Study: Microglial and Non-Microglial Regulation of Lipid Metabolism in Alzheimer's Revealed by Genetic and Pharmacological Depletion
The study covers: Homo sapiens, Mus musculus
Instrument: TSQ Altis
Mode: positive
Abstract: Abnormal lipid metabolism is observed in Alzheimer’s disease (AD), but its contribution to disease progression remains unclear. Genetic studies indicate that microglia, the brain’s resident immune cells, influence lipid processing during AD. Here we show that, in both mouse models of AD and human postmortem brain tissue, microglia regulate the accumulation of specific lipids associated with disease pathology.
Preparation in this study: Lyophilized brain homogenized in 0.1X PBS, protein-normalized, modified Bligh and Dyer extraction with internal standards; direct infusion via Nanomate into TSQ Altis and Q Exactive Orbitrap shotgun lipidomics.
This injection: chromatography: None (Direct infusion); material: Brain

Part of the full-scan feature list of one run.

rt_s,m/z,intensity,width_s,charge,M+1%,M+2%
27,600.3,3.7e5,7,-,-,-
27,638.7,3.7e5,8,-,-,-
27,707.6,3.6e5,7,-,-,-
27,979.3,3.6e5,6,-,-,-
27,925.3,3.6e5,21,-,-,-
27,937.2,3.3e5,6,-,-,-
27,986.2,3.0e5,12,-,-,-
27,952.8,2.3e5,3,-,-,-
27,895.6,4.0e5,5,-,-,-
27,935.4,4.0e5,3,-,-,-
27,861.4,3.9e5,11,-,-,-
27,917.8,3.7e5,3,-,-,-
27,992.2,3.5e5,6,-,-,-
27,894.6,3.5e5,7,-,-,-
27,939.4,3.4e5,19,-,-,-
27,626.1,3.2e5,4,-,-,-
28,599.8,3.7e5,8,-,-,-
28,968.7,3.4e5,3,-,-,-
28,986.8,3.4e5,22,-,-,-
28,954.7,3.3e5,6,-,-,-
28,949.8,3.2e5,3,-,-,-
28,507.8,4.1e5,4,-,-,-
28,539.8,4.0e5,9,-,-,-
28,688.9,3.7e5,5,-,-,-
28,572.7,3.7e5,3,-,-,-
28,643.9,3.7e5,5,-,-,-
28,647.6,3.7e5,3,-,-,-
28,619.7,3.6e5,3,-,-,-
28,843.9,3.6e5,6,-,-,-
28,963.5,3.6e5,10,-,-,-
28,921.2,3.5e5,10,-,-,-
28,630.5,3.4e5,5,-,-,-
28,985.1,2.8e5,4,-,-,-
29,674.5,4.1e5,16,-,-,-
29,667.3,4.0e5,13,-,-,-
29,690.1,4.0e5,11,-,-,-
29,912.4,3.4e5,6,-,-,-
29,664.0,3.1e5,4,-,-,-
29,879.9,3.1e5,6,-,-,-
29,646.8,3.9e5,4,-,-,-
29,859.9,3.8e5,4,-,-,-
29,938.1,3.5e5,9,1,85,-
29,972.6,3.4e5,24,-,-,-
29,926.8,2.9e5,3,-,-,-
30,874.1,3.8e5,7,-,-,-
30,615.9,3.8e5,10,-,-,-
30,993.5,3.2e5,14,-,-,-
30,996.2,3.1e5,9,-,-,-
30,888.1,2.8e5,3,-,-,-
30,860.9,3.8e5,12,-,-,-
30,864.9,3.7e5,5,-,-,-
30,609.9,3.6e5,4,-,-,-
30,685.9,3.5e5,6,-,-,-
30,542.0,3.3e5,6,-,-,-
30,520.4,3.2e5,2,-,-,-
30,885.1,3.1e5,6,-,-,-
30,984.4,2.9e5,4,-,-,-
31,899.6,4.0e5,25,-,-,-
31,982.4,3.9e5,12,-,-,-
31,580.4,3.6e5,14,-,-,-
31,907.8,2.9e5,12,-,-,-
31,531.7,4.0e5,9,-,-,-
31,521.9,3.9e5,6,-,-,-
31,889.5,3.9e5,10,-,-,-
31,887.2,3.8e5,11,-,-,-
31,808.9,3.8e5,6,-,-,-
31,978.6,3.6e5,6,1,82,-
31,980.7,3.5e5,8,-,-,-
31,989.6,3.1e5,11,-,-,-
32,926.1,3.6e5,7,-,-,-
32,960.5,3.6e5,6,-,-,-
32,954.3,3.5e5,5,-,-,-
32,880.8,3.5e5,11,-,-,-
32,555.9,3.4e5,3,-,-,-
32,504.1,2.7e5,5,-,-,-
32,611.8,4.0e5,13,-,-,-
32,567.5,3.8e5,6,-,-,-
32,672.0,3.6e5,5,-,-,-
32,971.7,3.4e5,275,-,-,-
32,954.6,3.3e5,4,-,-,-
32,942.1,3.2e5,14,-,-,-
32,903.0,3.0e5,7,-,-,-
33,908.7,3.5e5,14,-,-,-
33,668.0,3.5e5,5,-,-,-
33,964.9,3.0e5,7,-,-,-
33,587.6,2.7e5,3,-,-,-
33,591.7,4.0e5,8,-,-,-
33,983.5,3.8e5,281,-,-,-
33,878.3,3.7e5,9,-,-,-
33,645.8,3.7e5,15,-,-,-
34,881.0,3.9e5,6,-,-,-
34,718.1,3.9e5,11,-,-,-
34,869.3,3.8e5,4,-,-,-
34,725.9,3.5e5,8,-,-,-
34,951.1,3.5e5,4,-,-,-
34,927.0,3.4e5,4,-,-,-
34,923.6,3.2e5,12,-,-,-
34,983.9,2.7e5,3,-,-,-
34,955.8,3.8e5,16,-,-,-
34,987.5,3.3e5,26,-,-,-
34,964.4,3.2e5,29,-,-,-
35,882.6,3.9e5,5,-,-,-
35,648.4,3.6e5,8,-,-,-
35,690.6,3.5e5,24,-,-,-
35,624.6,3.4e5,10,-,-,-
35,640.1,3.4e5,6,-,-,-
35,644.8,3.3e5,8,-,-,-
35,971.0,3.3e5,9,-,-,-
35,920.2,3.1e5,8,-,-,-
35,827.1,2.4e5,5,-,-,-
35,937.3,4.0e5,18,-,-,-
35,728.8,3.8e5,27,-,-,-
35,883.9,3.7e5,5,-,-,-
35,664.2,3.6e5,5,-,-,-
35,939.7,3.2e5,7,-,-,-
36,981.2,4.0e5,3,-,-,-
36,917.5,3.8e5,15,1,86,-
36,954.1,3.7e5,4,-,-,-
36,654.2,3.6e5,5,-,-,-
36,599.9,3.5e5,4,-,-,-
36,937.7,3.1e5,5,-,-,-
36,703.2,2.8e5,6,-,-,-
36,588.4,4.0e5,7,-,-,-
36,581.6,4.0e5,5,-,-,-
36,970.3,3.9e5,8,-,-,-
36,935.3,3.9e5,13,-,-,-
36,609.7,3.7e5,5,-,-,-
36,977.4,3.6e5,9,-,-,-
36,881.8,3.4e5,4,-,-,-
36,963.8,3.1e5,20,-,-,-
36,939.3,2.6e5,3,-,-,-
37,956.4,4.0e5,31,1,89,-
37,823.8,3.9e5,4,-,-,-
37,646.8,3.8e5,7,-,-,-
37,969.8,3.6e5,12,-,-,-
37,988.5,3.6e5,7,-,-,-
37,921.1,3.6e5,5,-,-,-
37,727.8,3.6e5,4,-,-,-
37,996.6,3.6e5,8,-,-,-
37,557.8,3.3e5,6,-,-,-
37,993.8,2.4e5,6,-,-,-
37,638.2,3.7e5,3,-,-,-
37,966.3,3.5e5,9,-,-,-
37,720.0,3.4e5,8,-,-,-
37,912.1,3.4e5,3,-,-,-
37,668.5,3.4e5,8,-,-,-
37,903.4,2.7e5,6,-,-,-
38,580.9,4.1e5,7,-,-,-
38,892.7,4.1e5,27,-,-,-
38,578.1,4.1e5,21,-,-,-
38,941.6,3.9e5,20,-,-,-
38,645.7,3.8e5,4,-,-,-
38,906.4,3.8e5,11,-,-,-
38,950.9,3.7e5,5,-,-,-
38,888.3,3.4e5,4,-,-,-
38,919.2,3.4e5,6,-,-,-
38,897.1,3.4e5,5,-,-,-
38,689.7,2.9e5,6,-,-,-
38,985.6,2.7e5,13,-,-,-
39,936.6,3.8e5,8,-,-,-
39,912.6,3.6e5,304,-,-,-
39,883.1,3.6e5,3,-,-,-
39,713.7,3.3e5,4,-,-,-
39,519.5,3.2e5,5,-,-,-
39,968.3,2.8e5,11,-,-,-
39,900.6,4.0e5,21,-,-,-
39,871.1,3.9e5,4,-,-,-
39,927.9,3.5e5,9,-,-,-
39,708.2,3.3e5,5,-,-,-
40,978.7,4.0e5,7,1,92,-
40,677.9,3.9e5,5,-,-,-
40,976.4,3.9e5,9,-,-,-
40,654.7,3.8e5,5,-,-,-
40,974.7,3.7e5,4,-,-,-
40,536.5,3.5e5,18,-,-,-
40,951.7,3.5e5,3,-,-,-
40,961.1,3.3e5,3,-,-,-
40,895.2,3.1e5,6,-,-,-
40,842.9,3.9e5,4,-,-,-
40,910.2,3.8e5,9,-,-,-
40,921.8,3.8e5,5,-,-,-
40,940.2,3.6e5,10,-,-,-
40,598.5,3.5e5,4,-,-,-
40,698.0,3.5e5,4,-,-,-
40,984.2,3.0e5,8,-,-,-
40,976.8,2.9e5,7,-,-,-
40,534.5,2.5e5,6,-,-,-
41,986.5,3.3e5,7,-,-,-
41,938.9,3.3e5,3,-,-,-
41,995.0,3.3e5,10,-,-,-
41,650.8,3.1e5,5,-,-,-
41,727.4,4.0e5,7,-,-,-
41,961.6,4.0e5,17,-,-,-
41,647.9,4.0e5,11,-,-,-
41,969.1,3.8e5,15,-,-,-
41,660.7,3.7e5,8,-,-,-
41,899.1,3.6e5,15,-,-,-
41,989.2,3.4e5,8,-,-,-
41,655.7,3.3e5,7,-,-,-
41,845.2,2.9e5,6,-,-,-
42,909.2,4.0e5,13,-,-,-
42,616.8,3.8e5,5,-,-,-
42,656.3,3.5e5,18,-,-,-
42,542.8,3.5e5,9,-,-,-
42,942.9,3.3e5,6,-,-,-
42,664.2,3.2e5,10,-,-,-
42,933.2,2.5e5,7,-,-,-
42,981.6,3.7e5,6,-,-,-
42,659.8,3.7e5,10,-,-,-
42,952.1,3.7e5,11,1,96,-
42,941.2,3.5e5,17,-,-,-
42,878.1,2.8e5,6,-,-,-
42,929.2,2.8e5,3,-,-,-
43,967.6,4.1e5,268,1,83,-
43,848.1,4.1e5,6,-,-,-
43,691.2,4.0e5,25,-,-,-
43,957.3,3.6e5,8,-,-,-
43,854.0,3.2e5,4,-,-,-
43,888.5,3.8e5,279,-,-,-
43,654.2,3.4e5,5,-,-,-
43,647.5,3.3e5,4,-,-,-
43,870.2,3.2e5,4,-,-,-
43,992.6,2.7e5,5,-,-,-
44,639.4,3.9e5,13,-,-,-
44,918.6,3.5e5,18,-,-,-
44,521.5,3.4e5,3,-,-,-
44,624.4,3.0e5,9,-,-,-
44,934.2,3.9e5,17,-,-,-
44,996.4,3.5e5,12,1,61,-
44,941.5,3.4e5,266,-,-,-
45,925.8,4.0e5,9,-,-,-
45,600.2,4.0e5,8,-,-,-
45,652.7,3.9e5,4,-,-,-
45,973.5,3.7e5,29,-,-,-
45,898.3,3.7e5,13,-,-,-
45,687.5,3.7e5,6,-,-,-
45,981.2,3.0e5,7,-,-,-
45,869.7,3.0e5,3,-,-,-
45,978.8,3.0e5,5,-,-,-
45,752.0,3.9e5,3,-,-,-
45,536.3,3.7e5,4,-,-,-
45,686.0,3.6e5,8,-,-,-
45,960.7,3.5e5,6,-,-,-
45,645.0,3.4e5,9,-,-,-
45,919.1,3.4e5,6,-,-,-
46,985.7,3.2e5,10,-,-,-
46,861.0,3.2e5,5,-,-,-
46,911.3,3.8e5,285,-,-,-
46,956.2,3.7e5,5,-,-,-
46,540.4,3.6e5,9,-,-,-
46,954.8,2.8e5,6,-,-,-
47,518.5,4.0e5,4,-,-,-
47,970.8,3.9e5,10,-,-,-
47,760.0,3.9e5,3,-,-,-
47,601.7,3.7e5,3,-,-,-
47,979.3,3.7e5,6,-,-,-
47,626.4,3.5e5,3,-,-,-
47,879.9,3.4e5,7,-,-,-
47,983.2,2.8e5,3,-,-,-
47,937.8,3.7e5,11,-,-,-
47,961.0,2.9e5,4,-,-,-
47,917.0,2.6e5,7,-,-,-
48,998.6,3.3e5,269,-,-,-
48,807.9,3.2e5,6,-,-,-
48,821.1,4.0e5,4,-,-,-
48,601.0,4.0e5,8,-,-,-
48,919.6,3.9e5,17,-,-,-
48,939.6,3.6e5,13,-,-,-
48,637.6,2.9e5,5,-,-,-
49,749.0,4.0e5,3,-,-,-
49,831.2,3.7e5,5,-,-,-
49,978.4,3.6e5,5,-,-,-
49,640.5,3.6e5,6,-,-,-
49,906.3,3.5e5,12,-,-,-
49,887.6,3.4e5,13,-,-,-
49,608.8,3.2e5,11,-,-,-
49,877.0,3.1e5,4,-,-,-
49,879.0,3.6e5,7,-,-,-
50,643.1,4.1e5,6,-,-,-
50,585.6,4.0e5,4,-,-,-
50,654.5,3.8e5,15,-,-,-
50,709.8,3.8e5,5,-,-,-
50,898.6,3.7e5,272,-,-,-
50,895.1,3.0e5,5,-,-,-
50,625.7,3.2e5,2,-,-,-
51,936.7,3.9e5,10,-,-,-
51,663.0,3.8e5,3,-,-,-
51,960.5,3.8e5,17,-,-,-
51,656.5,3.8e5,13,-,-,-
51,989.6,3.7e5,282,-,-,-
51,626.3,3.6e5,259,-,-,-
51,771.2,3.6e5,3,-,-,-
51,558.7,3.3e5,4,-,-,-
51,899.0,4.0e5,7,-,-,-
51,664.8,3.9e5,13,-,-,-
51,970.6,3.7e5,256,-,-,-
51,940.7,3.6e5,269,-,-,-
51,876.2,3.5e5,11,-,-,-
51,521.8,2.8e5,6,-,-,-
52,655.3,3.8e5,268,-,-,-
52,980.3,3.6e5,261,-,-,-
52,984.3,3.3e5,9,-,-,-
52,610.6,3.2e5,6,-,-,-
52,970.2,2.7e5,3,-,-,-
53,558.3,3.9e5,12,-,-,-
53,509.7,3.9e5,3,-,-,-
53,675.9,3.9e5,15,-,-,-
53,620.0,3.9e5,254,-,-,-
53,889.9,3.7e5,251,-,-,-
53,588.3,3.7e5,13,-,-,-
53,925.8,3.4e5,252,-,-,-
53,991.4,3.3e5,16,-,-,-
53,900.9,3.3e5,7,-,-,-
53,871.0,4.0e5,4,-,-,-
53,988.6,4.0e5,256,-,-,-
53,645.2,3.8e5,256,-,-,-
53,992.4,3.6e5,265,-,-,-
53,963.6,3.6e5,16,-,-,-
53,956.7,3.6e5,264,-,-,-
53,534.6,3.5e5,4,-,-,-
53,626.0,3.5e5,3,-,-,-
53,959.5,3.4e5,275,-,-,-
53,998.0,3.0e5,5,-,-,-
54,646.3,4.1e5,24,-,-,-
54,971.9,3.8e5,3,-,-,-
54,698.0,3.6e5,7,-,-,-
54,872.1,3.6e5,250,-,-,-
54,856.0,3.2e5,8,-,-,-
54,586.1,4.0e5,8,-,-,-
54,864.5,3.9e5,251,-,-,-
54,887.6,3.9e5,251,-,-,-
54,968.7,3.8e5,12,1,90,-
54,955.4,3.8e5,14,-,-,-
54,665.2,3.5e5,250,-,-,-
54,972.3,3.4e5,267,-,-,-
54,942.8,3.4e5,4,-,-,-
55,973.7,3.9e5,256,1,86,-
55,915.2,3.9e5,4,-,-,-
55,898.2,3.8e5,8,-,-,-
55,641.8,3.6e5,257,-,-,-
55,995.5,3.0e5,296,-,-,-
55,897.7,4.0e5,264,-,-,-
55,716.0,4.0e5,253,-,-,-
55,620.5,3.9e5,7,-,-,-
55,879.4,3.7e5,254,-,-,-
55,853.8,3.2e5,6,-,-,-
55,644.0,3.0e5,8,-,-,-
56,704.0,4.0e5,259,-,-,-
56,616.4,3.9e5,262,-,-,-
56,885.8,3.8e5,7,-,-,-
56,977.0,3.2e5,251,-,-,-
56,861.6,4.0e5,281,-,-,-
56,935.7,3.6e5,251,-,-,-
56,993.8,3.6e5,261,-,-,-
56,719.7,3.5e5,250,-,-,-
56,847.8,3.5e5,4,-,-,-
57,505.8,3.9e5,4,-,-,-
57,514.1,3.8e5,12,-,-,-
57,507.8,3.8e5,4,-,-,-
57,632.0,3.7e5,253,-,-,-
57,879.0,3.7e5,252,1,85,-
57,587.5,3.6e5,4,-,-,-
57,581.7,3.6e5,7,-,-,-
57,603.9,3.4e5,3,-,-,-
57,660.6,3.4e5,250,-,-,-
57,918.0,3.1e5,254,-,-,-
57,961.8,4.0e5,262,-,-,-
57,917.4,4.0e5,255,-,-,-
57,924.6,3.9e5,255,-,-,-
57,844.2,3.6e5,8,-,-,-
57,999.4,3.5e5,286,-,-,-
57,981.2,3.1e5,253,-,-,-
57,987.1,2.9e5,250,-,-,-
58,857.5,4.0e5,265,-,-,-
58,918.9,4.0e5,252,-,-,-
58,942.6,3.9e5,279,-,-,-
58,987.7,3.8e5,260,-,-,-
58,582.6,3.7e5,5,-,-,-
58,628.4,3.7e5,250,-,-,-
58,927.4,3.6e5,5,-,-,-
58,994.4,3.5e5,6,-,-,-
58,664.4,3.4e5,249,-,-,-
58,820.9,3.3e5,2,-,-,-
58,975.0,3.3e5,248,-,-,-
58,877.0,3.1e5,8,-,-,-
58,666.3,4.0e5,249,-,-,-
58,630.0,3.9e5,6,-,-,-
58,894.4,3.5e5,247,-,-,-
58,518.5,3.5e5,4,-,-,-
58,571.7,3.4e5,3,-,-,-
58,981.6,3.4e5,256,-,-,-
58,600.8,3.3e5,2,-,-,-
58,751.8,3.3e5,260,-,-,-
58,969.3,3.2e5,4,-,-,-
59,675.6,4.0e5,247,-,-,-
59,648.2,4.0e5,249,-,-,-
59,890.7,3.9e5,249,-,-,-
59,560.1,3.9e5,10,-,-,-
59,925.3,3.7e5,260,-,-,-
59,542.4,3.5e5,8,-,-,-
